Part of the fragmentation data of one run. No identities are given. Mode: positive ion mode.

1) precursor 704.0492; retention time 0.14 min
strong (>30%): 644.011
medium (5-30%): 371.088 645.018
weak (<5%): 370.023 394.804 429.964 527.865 556.711 562.698 562.767 563.428 583.230 620.786 624.673 641.006 644.958 646.027 697.976

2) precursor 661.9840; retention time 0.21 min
strong (>30%): 112.893 659.986
medium (5-30%): 114.891 122.921 124.920 174.937 232.891 234.896 248.864 258.899 264.845 266.843 324.805 386.841 410.857 446.813 622.028 661.983

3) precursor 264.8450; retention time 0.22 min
strong (>30%): 112.893 152.020
medium (5-30%): 96.917 114.891 122.923 136.042 153.023 154.019 196.875
weak (<5%): 80.944 139.910 164.928 191.043 191.944 203.053 206.041 218.969 223.039

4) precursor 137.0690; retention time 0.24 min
strong (>30%): 137.069
weak (<5%): 76.074 93.050 94.060 113.022 114.039 125.042

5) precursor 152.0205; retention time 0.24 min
strong (>30%): 76.072
medium (5-30%): 152.020
weak (<5%): 77.075 88.038 146.027

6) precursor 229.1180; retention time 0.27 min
strong (>30%): 229.118
medium (5-30%): 132.062
weak (<5%): 114.064 116.069 130.085 144.138 151.043 153.020 157.974 162.034 167.120 169.083 171.079 189.157 193.031 196.060 211.077 213.087

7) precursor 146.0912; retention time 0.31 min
strong (>30%): 129.016 146.089
medium (5-30%): 85.080 86.055 86.093 88.038 111.005 127.906 130.047 143.008

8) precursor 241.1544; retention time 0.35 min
strong (>30%): 241.156
medium (5-30%): 196.089
weak (<5%): 84.069 128.108 141.017 147.001 149.075 150.061 159.030 165.064 166.070 168.089 181.993 191.952 193.928 204.080 205.098 222.098

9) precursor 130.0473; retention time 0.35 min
strong (>30%): 130.048
medium (5-30%): 83.045 83.064 84.039 85.023
weak (<5%): 85.045

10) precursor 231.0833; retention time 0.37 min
strong (>30%): 229.157 231.086
medium (5-30%): 88.070 100.079 114.064 120.011 127.082 130.083 131.116 140.996 143.079 147.001 153.101 168.114 176.965 189.129 201.016 214.117

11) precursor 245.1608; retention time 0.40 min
strong (>30%): 245.161
medium (5-30%): 115.083 157.096 158.078 175.108
weak (<5%): 82.060 129.092 130.085 139.091 147.115 148.068 157.071 159.085 183.085 202.037 203.151 214.120 215.129

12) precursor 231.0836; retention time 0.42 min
strong (>30%): 231.083
medium (5-30%): 142.086 167.028 170.084 183.974 186.007 207.010 214.008
weak (<5%): 86.096 104.029 111.964 118.083 132.100 139.021 169.023 172.051 211.937 229.158

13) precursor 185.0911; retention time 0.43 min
strong (>30%): 185.093
medium (5-30%): 113.049 114.084 124.990 126.090 139.044 139.087 141.959 148.030 156.059 157.094 160.960 161.969 163.937 168.955 170.060 181.951 182.986

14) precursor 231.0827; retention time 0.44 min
strong (>30%): 229.155 231.082
medium (5-30%): 98.982 160.998 182.912 183.054 184.100 186.009 187.113 205.026 207.021 212.950 212.996 229.123

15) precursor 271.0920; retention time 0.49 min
strong (>30%): 139.049
medium (5-30%): 133.047 140.051 271.090
weak (<5%): 95.051 115.038 122.023 124.075 140.030 167.058 243.043 246.893 246.924 253.172 269.161

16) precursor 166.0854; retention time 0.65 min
strong (>30%): 120.078 166.086
medium (5-30%): 121.081
weak (<5%): 103.050 110.033 131.046 149.060

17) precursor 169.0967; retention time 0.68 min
strong (>30%): 169.096
medium (5-30%): 123.055 141.105 167.054
weak (<5%): 98.070 125.062 126.019 133.030 146.997 152.066 156.061 159.020 167.078

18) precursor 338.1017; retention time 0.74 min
strong (>30%): 142.933 207.102 338.101
medium (5-30%): 182.943 217.023 250.863 256.938 279.197

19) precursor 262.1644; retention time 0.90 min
strong (>30%): 262.164
medium (5-30%): 85.027 143.115 203.078 234.916 235.006

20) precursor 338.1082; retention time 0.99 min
strong (>30%): 338.108
medium (5-30%): 111.114 120.025 156.950 224.931 254.964 267.874 277.066 292.898 294.872 310.012 314.193 335.710

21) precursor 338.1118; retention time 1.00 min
strong (>30%): 338.111
medium (5-30%): 139.008 142.918 142.937 151.052 177.093 178.059 238.959 250.939 258.037 273.112 336.015

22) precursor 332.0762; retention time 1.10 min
strong (>30%): 149.059
medium (5-30%): 150.063 193.930 199.022 201.015 215.056 218.942 250.928 251.864 288.840 288.900 310.883 314.070
weak (<5%): 156.105

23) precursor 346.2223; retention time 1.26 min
strong (>30%): 346.222
medium (5-30%): 137.097 151.033 163.074 172.035 172.094 239.135 244.892 251.039 270.143 277.024 318.861 323.038

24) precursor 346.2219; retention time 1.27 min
strong (>30%): 346.222
medium (5-30%): 85.026 122.100 139.109 140.112 163.079 244.907 279.117 304.050 309.923 316.863 344.039 344.150
weak (<5%): 139.067 169.062 254.029 280.938 316.834

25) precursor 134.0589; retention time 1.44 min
strong (>30%): 134.059
weak (<5%): 108.047

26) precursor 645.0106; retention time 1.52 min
strong (>30%): 292.921 561.375 645.008
medium (5-30%): 248.978 307.951 309.042 407.857 451.044 463.473 573.695 583.789 614.670

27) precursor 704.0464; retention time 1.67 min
strong (>30%): 644.010
medium (5-30%): 500.072 539.693 586.401 586.952 644.141 644.973 645.020
weak (<5%): 300.971 467.051 509.957 521.000 572.847 580.729 593.393 607.061 609.024 645.984

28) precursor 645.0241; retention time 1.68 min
strong (>30%): 143.057 329.186 337.087 423.842 450.949 460.792 483.752 529.731 570.832 576.730 602.697 604.883 642.078

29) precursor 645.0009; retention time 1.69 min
strong (>30%): 417.133 427.811 451.051 460.770 471.755 496.814 501.101 544.773 563.476 586.744 602.014 613.894 621.977

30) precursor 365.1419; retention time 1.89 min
strong (>30%): 365.138
medium (5-30%): 134.109 202.951 215.915 321.093 323.032 339.041 341.334 343.884 362.410 363.264

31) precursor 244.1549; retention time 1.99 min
strong (>30%): 85.025 185.079 244.158
medium (5-30%): 83.045 107.039 128.982 144.103 153.117 188.068 201.111
weak (<5%): 146.067

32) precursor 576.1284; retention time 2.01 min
strong (>30%): 397.070 415.081
medium (5-30%): 192.033 218.009 236.022 254.033 345.114 353.083 398.075 416.085 417.085
weak (<5%): 174.021 180.059 193.033 272.042 309.092 327.099 371.089

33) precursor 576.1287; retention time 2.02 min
strong (>30%): 397.073 415.082
medium (5-30%): 180.064 192.031 218.011 236.024 254.031 345.114 398.073 416.086
weak (<5%): 210.045 309.092 327.100 371.099 417.099

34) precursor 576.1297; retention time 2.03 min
strong (>30%): 415.082
medium (5-30%): 174.021 192.032 210.043 236.024 254.036 345.114 397.073 398.076 416.081
weak (<5%): 180.068 228.056 255.039 272.048 327.102 327.124 353.078 371.088

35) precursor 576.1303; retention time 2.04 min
strong (>30%): 397.071 415.080
medium (5-30%): 105.030 174.020 180.058 192.025 210.043 218.012 236.022 254.033 327.101 353.062 398.071 415.135 416.085 438.105
weak (<5%): 360.079 396.096

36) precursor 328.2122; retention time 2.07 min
strong (>30%): 328.213
medium (5-30%): 85.025 106.045 233.016 251.128 260.024 279.993 326.037
weak (<5%): 121.101 150.053 197.128 233.034 260.972 261.029 262.985 286.970 290.009 296.030

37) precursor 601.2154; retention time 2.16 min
strong (>30%): 287.100
medium (5-30%): 288.105 337.106 338.107
weak (<5%): 270.073 271.078 289.109

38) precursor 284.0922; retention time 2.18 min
strong (>30%): 91.051 225.070 259.074 277.084 284.092
medium (5-30%): 123.048 124.002 130.046 147.074 152.025 166.050 169.057 185.024 221.046 260.078 262.080 270.075 278.086

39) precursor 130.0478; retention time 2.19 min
strong (>30%): 84.040 130.048
weak (<5%): 97.003

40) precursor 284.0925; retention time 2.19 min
strong (>30%): 91.051 225.070 259.076 277.086
medium (5-30%): 92.055 102.049 123.052 124.005 147.075 188.036 203.032 216.970 217.057 221.047 270.070 276.070 278.074 284.091

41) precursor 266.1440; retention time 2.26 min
strong (>30%): 85.025 130.045 147.073 199.025 207.062 247.107
medium (5-30%): 126.051 147.980 152.033 165.998 172.936 179.003 189.098 205.020 208.081 240.151 243.871 244.979

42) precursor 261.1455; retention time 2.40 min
strong (>30%): 170.043
medium (5-30%): 84.036 124.038 130.049 132.098 142.047 156.004 169.097 170.073 171.047 172.020 181.025 198.120 216.121 218.084 243.137 244.115 245.085

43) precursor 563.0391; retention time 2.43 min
strong (>30%): 293.012
medium (5-30%): 140.060 156.014 165.127 290.093 294.032 313.147 341.107 342.061 344.120 356.126 360.077 390.107 464.390 506.981 521.033 530.734 548.138

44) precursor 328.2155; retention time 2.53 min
strong (>30%): 328.212
medium (5-30%): 121.105 149.074 149.094 154.086 155.104 164.021 172.079 195.078 206.106 207.077 250.012 267.117 286.973 292.026 322.898 326.210
weak (<5%): 125.090

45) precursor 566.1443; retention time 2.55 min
strong (>30%): 184.041 360.075
medium (5-30%): 166.030 184.117 261.203 342.067 361.082 372.099
weak (<5%): 114.025 138.043 167.035 185.070 279.065 362.081 390.103 393.097 394.441 548.136

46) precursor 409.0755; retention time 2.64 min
strong (>30%): 233.046 234.049
medium (5-30%): 107.079 140.074 166.030 169.125 184.041 234.080 273.010 295.169 305.981 312.144 322.902 326.127 367.177 368.104 390.118 391.122

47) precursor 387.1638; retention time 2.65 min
strong (>30%): 166.031 184.043 387.163
medium (5-30%): 99.039 133.095 168.045 175.111 206.069 207.060 208.083 211.128 242.029 250.079 288.057 326.121 344.145 373.077 379.241

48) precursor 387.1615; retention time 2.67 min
strong (>30%): 166.031 184.043
medium (5-30%): 140.069 184.017 211.128 344.124 387.160
weak (<5%): 113.026 125.042 140.049 157.017 207.091 219.988 232.995 313.047 326.105 344.017 385.273

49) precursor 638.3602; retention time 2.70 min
strong (>30%): 638.360
medium (5-30%): 232.093 314.151 331.164 337.106 543.320 544.332 615.689 629.331 632.010 632.047 632.351 633.013
weak (<5%): 267.141 496.774 613.384 628.607 628.820

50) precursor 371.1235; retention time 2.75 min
strong (>30%): 190.080 217.033 221.032 369.154 371.120
medium (5-30%): 135.112 151.041 193.122 199.023 204.030 211.133 218.034 220.036 276.978 307.996 318.755 318.993 353.111

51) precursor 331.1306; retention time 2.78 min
strong (>30%): 331.130
medium (5-30%): 149.059
weak (<5%): 93.076 121.026 121.060 135.113 150.086 201.128 202.100 258.132 270.191 273.159 280.916 283.125 297.144 298.148 316.108 317.098

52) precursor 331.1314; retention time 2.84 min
strong (>30%): 331.129
medium (5-30%): 149.057 253.144
weak (<5%): 85.025 123.113 141.125 157.045 169.120 180.047 220.145 240.108 241.113 254.148 258.127 271.154 283.134 298.153 316.103

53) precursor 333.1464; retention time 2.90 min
strong (>30%): 149.060 182.064 331.131 333.147
medium (5-30%): 149.130 165.127 166.032 189.126 201.128 251.119 271.203 277.140 286.176 291.105 300.158 314.167 331.169 331.219

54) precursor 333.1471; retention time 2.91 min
strong (>30%): 149.058 182.064 331.132 333.148
medium (5-30%): 136.093 150.053 150.087 151.098 152.089 153.124 159.089 161.134 165.129 239.104 284.938 295.154 307.115 331.210

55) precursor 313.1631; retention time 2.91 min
strong (>30%): 149.058
medium (5-30%): 122.020 123.114 149.131 161.062 162.962 189.003 196.151 213.130 223.023 258.030 258.070 283.077 291.168 295.148 311.072 311.167 311.259

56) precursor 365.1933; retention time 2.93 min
strong (>30%): 84.076 171.079 219.088 251.183 253.191 269.193 270.187 331.226 365.195
medium (5-30%): 152.065 161.075 267.174 302.228 315.174 317.201 347.215 362.201 363.220

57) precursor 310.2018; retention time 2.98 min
strong (>30%): 310.202
medium (5-30%): 85.024 167.106 251.128 252.128
weak (<5%): 121.100 131.035 149.093 168.110 251.008 263.085 264.102 281.105 287.208 290.107 291.115 292.113 300.121

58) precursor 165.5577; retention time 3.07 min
strong (>30%): 84.955 102.958 103.028 123.044 125.984 126.064 126.087 129.055 135.043 137.064 149.092 156.959

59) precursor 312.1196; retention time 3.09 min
strong (>30%): 310.199 312.120
medium (5-30%): 85.024 99.045 123.115 149.057 151.106 167.112 208.106 211.092 227.146 234.054 251.131 252.130 253.119 253.143 277.151 294.298

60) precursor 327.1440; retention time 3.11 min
strong (>30%): 85.025 122.110 123.111 124.119 130.043 146.011 151.111 169.119 171.079 175.117 213.112 224.091 286.964 295.144 298.963 305.037 323.665 325.198

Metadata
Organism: Homo sapiens
Instrument: maXis
Sample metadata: material: urine; clinical group: healthy
Data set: DrugMetabolism
MassIVE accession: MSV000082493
